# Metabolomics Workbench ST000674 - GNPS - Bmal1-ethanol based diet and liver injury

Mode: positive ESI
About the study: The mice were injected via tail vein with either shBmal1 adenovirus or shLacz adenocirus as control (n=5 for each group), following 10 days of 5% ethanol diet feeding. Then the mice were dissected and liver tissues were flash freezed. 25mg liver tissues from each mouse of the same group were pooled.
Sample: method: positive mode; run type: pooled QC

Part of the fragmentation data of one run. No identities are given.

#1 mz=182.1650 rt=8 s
(58.066;66), (58.075;26), (84.083;117), (84.092;16), (101.107;52), (123.088;19), (139.090;61), (164.115;133), (182.165;999)

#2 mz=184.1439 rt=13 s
(59.063;138), (82.998;884), (84.079;999), (101.003;120), (101.104;525), (125.097;67), (142.123;285), (143.044;196)

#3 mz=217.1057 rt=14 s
(54.985;34), (55.003;34), (58.071;35), (98.976;999), (111.042;32), (157.017;303), (157.973;39), (158.014;188), (217.104;785)

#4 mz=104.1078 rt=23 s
(58.065;204), (59.071;12), (59.896;7), (60.082;295), (104.105;999)

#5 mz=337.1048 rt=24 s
(112.897;6), (114.894;39), (120.926;6), (136.939;100), (138.939;270), (140.937;80), (172.907;72), (173.060;17), (176.878;12), (180.959;30), (236.914;159), (238.886;34), (238.911;189), (238.989;32), (239.066;18), (254.854;78), (254.983;14), (255.098;23), (276.900;22), (276.967;20), (277.025;29), (277.058;10), (292.909;50), (318.958;11), (337.104;999)

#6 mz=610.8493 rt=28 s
(136.936;98), (136.945;195), (176.878;111), (225.108;83), (234.923;43), (316.920;247), (332.893;76), (414.914;226), (425.115;172), (425.138;999), (426.140;172), (427.143;172), (610.841;275)

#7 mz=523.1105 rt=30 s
(136.090;44), (137.071;125), (137.088;40), (425.134;999), (441.132;42), (523.104;143)

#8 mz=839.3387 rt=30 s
(425.135;441), (453.166;999), (839.338;125)

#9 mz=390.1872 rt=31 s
(105.075;55), (106.077;193), (319.176;96), (348.978;100), (349.009;200), (355.272;152), (373.165;78), (390.184;999)

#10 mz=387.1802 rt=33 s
(77.041;20), (79.056;25), (93.072;26), (103.057;19), (105.071;796), (119.050;31), (121.065;101), (147.066;25), (267.122;40), (281.104;26), (369.168;29), (387.177;999)

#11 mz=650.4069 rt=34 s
(119.085;117), (135.079;53), (219.173;678), (236.131;68), (236.168;16), (281.137;58), (295.122;14), (387.185;62), (404.210;40), (415.208;547), (432.237;267), (437.179;29), (437.195;97), (438.173;14), (438.201;18), (453.162;31), (454.180;58), (591.185;25), (650.400;999)

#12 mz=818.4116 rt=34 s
(119.086;115), (135.080;33), (267.121;20), (281.137;61), (387.179;279), (404.206;152), (415.210;999), (432.237;453), (818.408;193)

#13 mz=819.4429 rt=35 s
(105.070;22), (119.085;174), (120.089;42), (135.080;45), (267.121;25), (281.138;69), (282.142;34), (387.179;281), (388.183;243), (404.205;148), (405.209;139), (415.211;957), (416.214;999), (432.237;471), (433.241;503), (437.193;41), (453.166;20)

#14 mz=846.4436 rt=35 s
(119.086;140), (135.080;62), (281.138;132), (295.118;41), (397.201;45), (415.209;999), (432.236;502), (846.438;174)

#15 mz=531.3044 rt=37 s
(59.065;39), (115.089;82), (116.102;82), (116.144;999), (117.105;436), (117.111;110), (119.087;28), (471.126;429), (471.173;220), (472.107;607)

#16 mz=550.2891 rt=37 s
(92.052;36), (119.058;73), (136.086;999), (479.363;98), (491.126;66), (533.143;26), (533.161;35)

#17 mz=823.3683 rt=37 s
(409.161;213), (437.192;999), (823.365;240)

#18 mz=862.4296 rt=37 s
(119.086;148), (133.062;24), (135.082;51), (147.067;21), (279.125;22), (281.133;77), (297.131;185), (415.209;999), (431.205;108), (432.231;417), (448.211;39), (448.234;61), (448.277;48), (448.411;24)

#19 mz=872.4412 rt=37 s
(119.086;30), (281.144;27), (415.212;280), (432.227;56), (432.251;23), (437.191;24), (441.184;21), (441.205;132), (453.166;60), (454.170;168), (455.167;551), (456.168;999), (457.172;868), (458.173;367), (458.224;72), (458.290;24)

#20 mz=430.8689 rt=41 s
(98.984;180), (119.084;114), (119.091;46), (133.065;521), (151.076;43), (208.951;332), (263.125;68), (277.104;139), (279.109;105), (279.120;145), (281.127;245), (297.125;276), (297.134;516), (311.192;294), (318.916;112), (395.278;124), (395.303;124), (413.194;127), (414.193;127), (415.210;999)

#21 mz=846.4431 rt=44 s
(119.086;124), (135.081;47), (281.138;110), (295.117;30), (397.200;32), (415.210;999), (432.236;380), (846.439;138)

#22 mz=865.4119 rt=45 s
(437.192;216), (451.208;999), (453.167;141), (865.414;267)

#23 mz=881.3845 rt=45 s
(453.168;232), (467.179;999), (881.384;216)

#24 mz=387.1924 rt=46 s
(83.048;50), (105.072;43), (175.015;370), (227.047;41), (231.077;59), (275.068;109), (313.118;73), (314.123;279), (327.081;24), (331.129;963), (370.184;399), (387.192;999)

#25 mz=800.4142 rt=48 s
(119.086;113), (135.079;29), (281.138;72), (313.119;128), (369.182;626), (386.208;282), (397.196;29), (415.210;999), (432.239;234), (616.182;23), (740.220;22), (800.408;250)

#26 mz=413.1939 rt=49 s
(69.034;42), (79.057;36), (105.067;21), (111.048;22), (115.074;82), (119.092;22), (129.045;23), (129.058;70), (133.065;960), (135.083;59), (151.078;50), (215.111;30), (245.126;64), (263.128;238), (279.122;777), (395.190;41), (413.193;999)

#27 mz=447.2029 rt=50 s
(98.986;90), (107.083;48), (119.085;179), (120.088;53), (133.104;122), (134.101;32), (135.080;88), (150.104;94), (165.029;97), (208.952;37), (209.964;22), (241.065;24), (251.034;24), (281.138;55), (282.139;69), (295.115;35), (296.155;97), (318.923;46), (319.922;55), (353.185;183), (365.142;88), (391.140;71), (391.153;44), (412.190;42), (416.214;42), (429.891;280), (430.231;999), (447.206;930)

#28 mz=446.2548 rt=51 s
(69.037;36), (91.058;28), (98.983;35), (107.091;30), (111.048;21), (119.085;326), (133.066;33), (133.102;278), (135.083;117), (149.096;116), (281.142;63), (295.116;95), (318.910;21), (415.201;27), (428.888;150), (429.225;999), (446.252;323)

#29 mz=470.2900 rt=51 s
(74.098;285), (89.060;25), (102.124;40), (102.129;113), (133.067;30), (215.204;77), (303.158;205), (381.333;77), (453.341;203), (470.283;999)

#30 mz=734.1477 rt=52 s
(437.191;20), (498.158;37), (521.137;128), (557.162;27), (579.141;32), (594.169;211), (616.175;999), (617.172;42), (638.157;959), (656.168;78), (674.229;215), (734.144;753)

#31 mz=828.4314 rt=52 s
(119.086;189), (133.060;21), (199.108;25), (207.098;23), (217.123;25), (263.127;148), (395.926;24), (397.201;958), (414.227;999), (415.209;225), (432.242;94), (437.185;22), (460.264;108), (616.175;115), (617.166;37), (617.195;37), (828.428;174)

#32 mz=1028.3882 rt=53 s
(614.181;999), (616.176;191), (1028.378;350)

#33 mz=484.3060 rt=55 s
(88.078;22), (88.114;366), (100.113;37), (133.064;21), (251.125;9), (425.103;20), (449.360;8), (484.306;999)

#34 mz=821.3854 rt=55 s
(407.183;999), (437.193;993), (453.165;42), (479.236;23), (821.385;443)

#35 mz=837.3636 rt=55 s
(409.191;22), (421.199;65), (421.225;44), (422.198;75), (422.222;34), (423.157;952), (423.219;99), (437.197;98), (438.198;60), (439.208;43), (453.167;999), (495.222;85), (593.189;46), (616.158;30), (616.177;107), (617.157;36), (636.172;77), (637.158;40), (637.179;45), (741.206;62), (837.375;110)

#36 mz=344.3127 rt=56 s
(98.985;85), (105.037;76), (106.036;41), (131.079;23), (152.063;53), (153.067;22), (163.076;249), (164.079;251), (171.083;26), (174.991;90), (175.006;38), (215.025;72), (228.083;30), (229.110;28), (233.035;38), (251.001;105), (309.217;22), (327.010;188), (327.077;999), (327.169;31), (327.211;49), (344.318;90)

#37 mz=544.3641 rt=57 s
(74.099;6), (86.097;7), (88.114;201), (102.129;10), (119.087;17), (135.073;9), (184.073;101), (185.075;46), (186.080;47), (230.252;26), (231.242;7), (231.252;32), (367.198;14), (397.103;20), (410.076;15), (412.125;52), (422.125;48), (425.100;15), (425.139;20), (439.138;15), (440.106;10), (440.129;46), (469.087;67), (471.132;16), (484.116;253), (484.149;11), (527.190;33), (544.358;999)

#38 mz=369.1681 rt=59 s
(107.086;35), (129.070;39), (133.064;867), (145.102;328), (155.089;170), (158.075;193), (173.098;999), (173.126;179), (219.101;555), (219.140;202)

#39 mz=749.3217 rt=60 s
(335.124;80), (365.137;41), (437.192;587), (451.214;20), (616.174;999), (617.164;26), (617.178;26), (653.127;34)

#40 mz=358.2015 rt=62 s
(59.067;15), (91.056;99), (91.067;16), (149.023;208), (152.068;14), (165.073;13), (173.133;22), (196.914;23), (203.183;14), (205.086;158), (228.086;45), (229.039;15), (233.027;15), (239.067;36), (256.963;16), (313.143;330), (341.093;601), (341.191;36), (358.201;999)

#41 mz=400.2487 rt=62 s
(88.080;51), (88.113;999), (119.087;71), (133.065;154), (157.105;20), (159.120;98), (169.103;28), (187.111;109), (233.117;184), (237.156;38), (299.161;25), (337.178;68), (383.185;103), (400.246;361)

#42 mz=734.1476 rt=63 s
(498.144;31), (521.141;102), (557.161;30), (579.145;38), (594.168;199), (616.176;999), (617.168;27), (638.159;903), (656.169;71), (674.231;209), (734.140;533)

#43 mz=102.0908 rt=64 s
(58.069;88), (60.048;999), (60.086;116), (74.098;71), (102.094;888)

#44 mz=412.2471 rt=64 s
(74.098;27), (83.084;31), (83.092;28), (100.112;836), (130.047;35), (133.064;111), (245.112;32), (412.247;999)

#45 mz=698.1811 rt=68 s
(521.138;120), (594.167;206), (638.157;999), (656.167;74), (698.178;429)

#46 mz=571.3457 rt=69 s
(86.099;5), (87.100;6), (124.999;10), (127.004;8), (184.073;198), (185.076;108), (186.078;134), (187.078;26), (385.267;31), (386.202;5), (526.293;23), (551.327;7), (553.339;31), (571.345;999)

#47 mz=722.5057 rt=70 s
(133.087;21), (247.200;19), (273.224;15), (291.230;31), (558.158;34), (616.180;116), (617.179;764), (662.231;32), (677.197;24), (705.475;125), (722.503;999)

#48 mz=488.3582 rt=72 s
(89.063;17), (119.087;108), (121.063;44), (133.065;64), (133.083;36), (135.081;49), (165.090;64), (177.113;33), (187.112;14), (209.115;32), (233.188;67), (249.110;86), (271.155;20), (277.111;20), (277.215;98), (281.131;35), (291.159;27), (309.164;23), (321.244;14), (337.172;53), (359.206;184), (415.212;110), (415.238;16), (425.229;24), (471.272;105), (471.290;17), (471.327;529), (488.359;999)

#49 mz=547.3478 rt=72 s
(86.097;7), (124.999;16), (184.072;306), (185.075;170), (186.077;179), (187.079;44), (361.271;39), (487.106;9), (502.291;48), (527.318;9), (529.117;7), (529.333;53), (544.343;9), (547.346;999)

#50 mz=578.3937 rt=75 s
(184.073;369), (451.165;46), (502.325;27), (520.339;999), (561.273;34), (566.320;29), (578.391;121)

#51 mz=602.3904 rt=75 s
(184.073;392), (526.328;38), (544.339;999), (602.392;141)
